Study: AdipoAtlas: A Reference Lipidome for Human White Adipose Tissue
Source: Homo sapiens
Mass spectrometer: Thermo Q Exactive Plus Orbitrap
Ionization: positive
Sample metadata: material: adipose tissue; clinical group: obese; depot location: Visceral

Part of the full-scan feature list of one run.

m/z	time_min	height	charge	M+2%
141.000	6.71	3.0e6	-	-
364.282	6.71	1.6e6	1	-
324.290	6.71	1.4e6	1	-
114.092	6.72	1.1e6	-	-
730.531	6.72	6.0e5	1	12
146.980	6.74	4.3e6	-	-
226.951	6.76	1.1e6	-	-
114.092	6.76	1.1e6	-	-
125.986	6.76	1.3e6	1	-
686.504	6.76	7.5e5	1	-
425.266	6.77	5.3e5	-	-
302.245	6.78	7.0e5	-	-
351.250	6.80	1.4e6	-	-
100.076	6.81	5.8e6	-	-
642.478	6.85	7.3e5	1	-
226.951	6.88	1.5e6	-	-
255.232	6.88	6.9e5	1	-
598.452	6.91	9.0e5	-	-
422.338	6.91	5.4e5	-	-
220.934	6.93	1.0e6	-	-
171.138	6.95	2.6e6	1	-
141.000	6.95	3.3e6	-	-
403.305	6.95	1.2e6	-	-
214.084	6.96	9.5e5	-	-
226.951	6.98	1.5e6	-	-
114.092	6.99	1.1e6	-	-
554.426	6.99	1.0e6	1	7
214.095	7.05	9.2e5	1	-
424.263	7.06	2.5e6	1	5
401.266	7.06	8.7e5	1	-
480.345	7.07	4.3e6	1	3
510.400	7.07	1.5e6	-	-
159.030	7.08	6.4e5	-	-
466.374	7.11	1.8e6	1	-
380.277	7.11	7.5e5	-	-
340.285	7.11	6.0e5	1	-
214.085	7.14	7.7e5	-	-
223.096	7.15	6.4e5	-	-
440.410	7.16	2.4e6	-	-
422.347	7.16	2.1e6	1	3
